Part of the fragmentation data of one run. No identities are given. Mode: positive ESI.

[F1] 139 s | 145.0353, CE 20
peak_mz	121.966	122.020	62.930	84.960	103.956
rel_int	100.00	52.20	6.71	5.73	5.31

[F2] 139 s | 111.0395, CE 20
peak_mz	105.004	100.025	86.993	87.005	68.983	97.010	88.005	82.014	106.004	101.026	96.010	87.994	77.999	55.055	69.071
rel_int	100.00	65.62	57.42	41.97	23.78	20.24	18.40	16.03	12.56	10.28	6.90	5.74	4.87	4.29	4.16

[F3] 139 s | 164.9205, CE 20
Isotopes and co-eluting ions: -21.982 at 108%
peak_mz	100.025	164.921	118.035	148.106	82.014	101.025	123.040	141.051	119.086	137.096	57.071	119.976	137.060	142.035
rel_int	100.00	80.81	41.97	36.65	15.56	10.58	9.17	6.21	5.28	4.76	4.52	4.46	4.46	4.27

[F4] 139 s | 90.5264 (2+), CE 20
peak_mz	56.966	67.511	79.019	76.516	88.024	87.005	113.964	58.505	131.974
rel_int	100.00	30.69	27.25	23.38	21.57	17.54	11.73	6.98	5.98

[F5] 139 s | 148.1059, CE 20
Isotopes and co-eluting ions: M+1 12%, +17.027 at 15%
peak_mz	148.106	123.965	121.095	120.089	124.015
rel_int	100.00	3.85	1.34	0.89	0.86

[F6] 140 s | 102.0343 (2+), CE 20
peak_mz	97.008	56.966	79.019	88.024	60.958	78.998	67.511	55.055	120.024	74.061	76.516	60.987	59.050	83.050	70.013	59.061	57.071	85.029
rel_int	100.00	46.88	45.73	31.49	25.44	21.31	16.47	15.27	15.11	9.55	8.48	8.30	5.98	5.55	5.26	4.93	4.80	4.52

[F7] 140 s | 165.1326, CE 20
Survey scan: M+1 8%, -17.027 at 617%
peak_mz	148.106	100.025	118.035
rel_int	100.00	12.78	6.67

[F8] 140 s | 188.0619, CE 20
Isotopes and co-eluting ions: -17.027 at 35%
peak_mz	163.940	181.951	57.071	165.046	174.051	128.951	105.935	146.961	123.946	146.020	55.935	153.956	135.946	164.948	136.953	163.965	137.015	119.976	134.963	118.943	128.988	88.022
rel_int	100.00	70.17	58.94	53.08	51.76	33.03	23.90	18.92	18.18	15.32	14.34	12.21	11.83	8.94	7.60	6.60	6.49	6.49	5.47	4.78	4.71	4.61

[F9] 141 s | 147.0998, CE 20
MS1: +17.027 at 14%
peak_mz	147.099	123.965	124.015	120.089	119.083
rel_int	100.00	9.36	1.68	1.39	0.73

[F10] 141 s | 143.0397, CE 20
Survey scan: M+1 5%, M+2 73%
peak_mz	113.964	120.024	131.974	72.938	119.988	90.948	137.998	56.943	118.968	95.050	97.008	97.065	137.002
rel_int	100.00	63.43	48.36	36.50	21.75	21.13	20.57	19.53	17.02	4.84	4.22	4.20	4.01

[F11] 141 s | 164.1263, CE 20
peak_mz	147.100	100.025	118.035	82.014	123.041	139.982	105.034	164.125
rel_int	100.00	70.26	30.88	14.04	10.07	6.78	5.95	5.18

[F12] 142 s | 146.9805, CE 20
peak_mz	123.965	120.089	119.083	124.015
rel_int	100.00	41.36	20.29	18.44

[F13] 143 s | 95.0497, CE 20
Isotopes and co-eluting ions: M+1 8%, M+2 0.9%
peak_mz	95.050	71.030	80.035	72.029	67.055	53.039	81.034
rel_int	100.00	45.92	15.00	6.59	5.59	4.38	2.08

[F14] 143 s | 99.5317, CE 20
peak_mz	87.005	88.005	97.010	96.010	56.966	77.999	57.046	72.938	71.050
rel_int	100.00	19.93	14.92	14.33	10.36	10.01	8.86	4.93	4.44

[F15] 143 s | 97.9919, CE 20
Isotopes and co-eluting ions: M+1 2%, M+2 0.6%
peak_mz	56.966
rel_int	100.00

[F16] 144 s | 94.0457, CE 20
peak_mz	71.030	80.035
rel_int	100.00	33.11

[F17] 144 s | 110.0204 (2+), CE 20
peak_mz	105.004	100.025	86.993	87.005	118.035	123.014	68.983	82.014	67.055	128.020	81.070	96.010	113.964
rel_int	100.00	62.99	50.10	40.23	32.40	21.19	20.78	15.54	13.35	11.11	9.86	9.59	5.71

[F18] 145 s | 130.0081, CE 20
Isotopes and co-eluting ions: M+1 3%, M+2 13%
peak_mz	97.008	120.024	78.998	88.953	130.008	55.935
rel_int	100.00	27.69	14.51	9.19	5.71	4.93

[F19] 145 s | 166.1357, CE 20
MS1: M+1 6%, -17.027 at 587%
peak_mz	148.106	149.109	142.967
rel_int	100.00	10.62	6.03

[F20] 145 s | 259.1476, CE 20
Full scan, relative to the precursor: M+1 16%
peak_mz	234.961	216.950	235.964	80.948	71.049
rel_int	100.00	66.83	56.03	46.16	28.42

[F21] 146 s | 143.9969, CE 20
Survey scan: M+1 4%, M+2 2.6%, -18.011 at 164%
peak_mz	120.024	137.998	84.960	119.988	116.972	101.950	102.971	113.964	97.008	101.978	114.964
rel_int	100.00	30.71	26.90	24.99	9.76	7.79	7.48	5.44	5.35	4.87	4.14

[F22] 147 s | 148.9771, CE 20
peak_mz	121.095	121.029	120.089	147.098
rel_int	100.00	82.58	77.36	61.09

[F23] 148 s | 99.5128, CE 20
peak_mz	87.005	88.005	97.010	96.010	56.966	57.045	77.999	71.050
rel_int	100.00	18.29	17.55	12.70	12.30	7.86	6.10	5.86

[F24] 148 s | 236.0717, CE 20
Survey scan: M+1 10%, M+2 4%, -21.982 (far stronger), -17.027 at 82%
peak_mz	236.072	219.917	212.939	113.964	211.932	230.881	80.949	230.951	91.003	107.943	216.951	131.975	144.130	200.197	141.000	210.264
rel_int	100.00	86.33	33.06	31.77	24.91	22.61	19.69	19.18	15.52	14.11	13.48	12.67	12.56	11.64	11.51	11.50

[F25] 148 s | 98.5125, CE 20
peak_mz	56.966	87.005
rel_int	100.00	26.22

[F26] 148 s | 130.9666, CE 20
peak_mz	97.008	120.024	125.961	89.940	107.951	78.998	130.967	71.930	88.953
rel_int	100.00	27.64	21.22	20.45	20.21	13.34	10.58	9.71	7.64

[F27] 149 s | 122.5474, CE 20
peak_mz	100.025	118.035	82.014	94.066
rel_int	100.00	45.83	20.00	7.24

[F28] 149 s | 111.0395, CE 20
peak_mz	105.004	100.025	86.993	87.005	68.983	97.010	88.005	106.004	82.014	87.994	101.026	96.010	55.055	83.050	69.071
rel_int	100.00	67.53	52.88	39.77	28.08	19.45	18.87	16.16	15.06	8.25	6.99	6.58	4.46	4.29	4.01

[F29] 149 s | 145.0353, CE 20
peak_mz	121.966	122.019	62.930	84.960
rel_int	100.00	51.42	5.79	5.07

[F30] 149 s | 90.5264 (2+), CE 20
peak_mz	56.966	67.511	79.019	76.516	88.024	87.005	113.964	131.974	58.505
rel_int	100.00	34.74	28.86	24.15	23.50	17.38	12.57	6.96	6.41

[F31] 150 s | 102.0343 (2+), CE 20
peak_mz	97.008	79.019	56.966	88.024	60.958	78.998	67.511	120.024	76.516	74.061	55.055	59.050	70.013	60.987	85.029	59.061	83.050
rel_int	100.00	58.25	58.06	47.66	23.68	23.05	18.48	15.25	14.56	13.94	13.31	7.66	7.50	6.85	5.35	4.65	4.03

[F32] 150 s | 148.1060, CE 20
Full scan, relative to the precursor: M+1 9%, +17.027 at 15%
peak_mz	148.106	123.965	124.015	121.095	120.089	64.928	105.954
rel_int	100.00	10.58	2.40	1.34	1.17	0.82	0.57

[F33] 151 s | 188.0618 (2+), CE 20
peak_mz	163.940	181.951	250.006	57.071	231.995	165.046	174.051	255.011	128.951	218.983	105.935	123.946	146.961	273.022	55.935	146.020	137.015	162.543	119.976	163.965	135.945	153.956
rel_int	100.00	82.03	59.03	57.96	56.49	53.47	52.10	36.74	35.55	32.45	32.08	26.83	25.39	19.78	16.28	16.14	14.94	11.43	10.74	10.64	10.58	10.39

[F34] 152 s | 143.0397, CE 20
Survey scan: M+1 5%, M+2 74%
peak_mz	113.964	120.024	131.974	72.938	90.948	56.943	137.998	119.988	118.968	95.050	97.008
rel_int	100.00	59.33	46.70	31.42	19.86	16.43	14.00	13.57	12.92	5.14	4.77

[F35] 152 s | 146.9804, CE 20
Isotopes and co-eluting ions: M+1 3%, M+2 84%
peak_mz	123.965	124.015	64.928	105.954
rel_int	100.00	14.18	5.66	5.54

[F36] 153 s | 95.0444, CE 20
peak_mz	71.030	80.035	72.029	67.055	53.039	62.025	81.034
rel_int	100.00	23.86	12.77	9.86	7.95	4.80	4.04

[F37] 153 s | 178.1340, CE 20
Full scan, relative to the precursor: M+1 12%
peak_mz	178.134	149.023	128.951	146.961	158.961	153.956	135.946	153.937	88.969	150.027	172.943	119.049	135.927	125.961	135.965	55.935	107.951
rel_int	100.00	27.29	14.60	11.65	4.25	4.07	3.78	3.70	3.49	3.03	2.22	1.85	1.59	1.29	1.25	1.17	1.15

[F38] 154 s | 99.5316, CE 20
peak_mz	87.005	88.005	97.010	96.010	56.966	57.045	77.999	71.050	72.938
rel_int	100.00	21.06	19.85	16.21	12.12	8.51	7.08	5.53	5.25

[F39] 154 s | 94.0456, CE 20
peak_mz	71.030	80.035	62.025
rel_int	100.00	28.47	4.11

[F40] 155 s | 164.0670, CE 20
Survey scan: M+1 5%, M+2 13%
peak_mz	100.025	118.035	82.014	105.034	139.982	123.041	164.071	141.051
rel_int	100.00	38.33	20.68	12.51	11.07	9.75	7.06	4.95

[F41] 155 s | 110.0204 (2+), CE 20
peak_mz	105.004	100.025	87.005	86.993	118.035	68.983	123.014	67.055	82.014	128.020	81.070	113.964	131.974	96.010	79.055	64.997
rel_int	100.00	66.85	51.37	49.22	28.54	25.63	24.85	18.74	17.40	12.81	11.13	9.74	8.19	7.70	4.68	4.32

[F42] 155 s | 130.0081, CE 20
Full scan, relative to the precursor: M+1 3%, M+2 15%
peak_mz	97.008	120.024	78.998	88.953	130.008	55.935
rel_int	100.00	30.40	12.29	9.68	6.76	6.39

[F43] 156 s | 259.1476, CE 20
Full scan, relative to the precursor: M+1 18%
peak_mz	234.961	216.950	259.151	177.126	235.913	176.118	235.964	241.154	234.872	122.072	59.941
rel_int	100.00	81.54	67.45	64.58	63.83	57.73	57.33	49.37	43.39	38.64	36.29

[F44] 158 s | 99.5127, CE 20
peak_mz	87.005	88.005	97.010	96.010	56.966	57.045	77.999
rel_int	100.00	16.61	15.37	14.66	10.69	6.95	6.71

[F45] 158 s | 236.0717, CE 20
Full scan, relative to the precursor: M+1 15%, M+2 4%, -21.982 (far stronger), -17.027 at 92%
peak_mz	236.072	221.919	212.940	221.905	211.931	230.901	113.964	212.891	211.943	230.958	154.161	171.864
rel_int	100.00	44.00	25.73	22.84	18.76	18.42	17.82	17.16	16.01	15.57	10.89	9.60

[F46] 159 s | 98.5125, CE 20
peak_mz	56.966	87.005
rel_int	100.00	30.13

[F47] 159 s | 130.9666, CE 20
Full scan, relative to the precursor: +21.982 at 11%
peak_mz	97.008	120.024	125.961	107.951	89.940	78.998	130.967	88.953	71.930
rel_int	100.00	30.08	20.89	17.36	16.82	13.65	8.95	7.17	7.02

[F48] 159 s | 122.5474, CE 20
peak_mz	100.025	118.035	82.014	94.066
rel_int	100.00	38.79	18.97	7.38

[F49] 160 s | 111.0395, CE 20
peak_mz	105.004	100.025	86.993	87.005	88.005	68.983	97.010	82.014	106.004	101.025	96.010	87.994	69.071	55.055	93.070
rel_int	100.00	64.31	52.20	39.82	27.27	22.34	19.93	15.04	13.53	9.48	8.90	6.91	4.53	4.50	4.38

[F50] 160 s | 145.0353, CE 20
peak_mz	121.966	122.019	84.960	62.930	103.956
rel_int	100.00	51.46	5.98	5.55	5.33

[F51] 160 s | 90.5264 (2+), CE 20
peak_mz	56.966	67.511	79.019	88.024	76.516	87.005	113.964	131.974	58.505
rel_int	100.00	30.49	28.49	23.08	22.12	18.32	12.59	7.22	6.30

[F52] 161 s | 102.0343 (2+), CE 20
peak_mz	97.008	79.019	56.966	88.024	60.958	78.998	120.024	67.511	55.055	74.061	76.516	60.987	59.050	70.013	83.050	57.071	58.505	85.029
rel_int	100.00	48.83	47.39	37.04	25.81	22.96	18.30	13.70	12.83	11.01	8.16	7.84	6.48	6.12	4.64	4.62	4.36	4.07

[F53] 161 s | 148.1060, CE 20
peak_mz	148.106	123.965	124.015	64.928	105.954	124.968
rel_int	100.00	58.45	10.25	4.05	3.82	2.50

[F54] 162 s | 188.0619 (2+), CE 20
peak_mz	163.940	181.951	57.071	231.995	250.006	165.046	174.051	128.951	218.989	255.011	105.935	273.022	146.961	123.946	137.014	55.935	135.946	146.020	119.975	153.956	153.538	164.948
rel_int	100.00	82.03	72.07	67.58	65.77	65.14	57.42	42.31	39.99	39.11	28.30	26.66	26.61	24.85	22.35	18.79	18.62	17.98	14.12	10.41	9.50	9.31

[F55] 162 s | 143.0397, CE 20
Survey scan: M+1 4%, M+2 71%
peak_mz	113.964	120.024	131.974	72.938	90.948	119.988	56.943	137.998	118.968	97.008
rel_int	100.00	56.93	41.41	33.79	17.97	15.49	12.81	12.72	10.22	6.37

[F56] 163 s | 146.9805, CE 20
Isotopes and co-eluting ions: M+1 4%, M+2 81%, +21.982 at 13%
peak_mz	123.965	124.015	105.954	121.967	122.970
rel_int	100.00	18.38	6.30	4.96	4.59

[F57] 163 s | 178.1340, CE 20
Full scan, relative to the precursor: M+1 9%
peak_mz	178.134	149.023	128.951	146.961	158.961	135.945	153.956	153.937	88.969	119.049	150.027	125.961	135.926	172.943	135.965	57.071
rel_int	100.00	18.37	11.34	7.60	3.79	3.36	3.02	2.55	1.91	1.71	1.68	1.52	1.34	1.21	0.78	0.74

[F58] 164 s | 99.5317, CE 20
peak_mz	87.005	88.005	97.010	96.010	56.966	57.046	77.999	71.050	72.938
rel_int	100.00	20.46	15.93	13.90	12.42	7.37	6.09	6.07	4.57

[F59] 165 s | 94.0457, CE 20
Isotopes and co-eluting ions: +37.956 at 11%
peak_mz	71.030	80.035	62.025
rel_int	100.00	26.54	4.07

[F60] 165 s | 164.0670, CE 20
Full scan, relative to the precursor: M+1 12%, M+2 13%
peak_mz	100.025	118.035	82.014	105.034	139.981	123.041	164.071	141.051
rel_int	100.00	43.14	15.88	13.29	11.45	8.43	5.87	5.70

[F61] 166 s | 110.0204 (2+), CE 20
peak_mz	105.004	100.025	86.993	87.005	118.035	68.983	67.055	82.014	220.087	123.014	81.070	113.964	128.020	96.010	77.999	86.007	79.055	131.974
rel_int	100.00	71.53	58.74	36.91	29.03	23.39	18.71	15.97	14.48	14.23	13.72	10.82	9.78	6.99	6.30	4.94	4.78	4.28

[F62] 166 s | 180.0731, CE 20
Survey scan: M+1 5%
peak_mz	155.975	57.071	156.975	157.057	155.933	129.026	137.923	128.951	174.985	119.086	137.964	100.971	86.078	166.062	71.071	60.978
rel_int	100.00	58.50	16.96	16.50	15.32	12.16	11.65	11.00	9.53	8.25	8.23	7.67	7.14	7.02	6.69	6.43

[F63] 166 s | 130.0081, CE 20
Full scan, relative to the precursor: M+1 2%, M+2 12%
peak_mz	97.008	120.024	78.998	88.953	130.009	55.935
rel_int	100.00	33.37	13.67	10.08	6.26	5.08

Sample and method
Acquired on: Thermo Q Exactive HF hybrid Orbitrap
Run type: pooled QC
This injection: material: Phytoplankton
Study: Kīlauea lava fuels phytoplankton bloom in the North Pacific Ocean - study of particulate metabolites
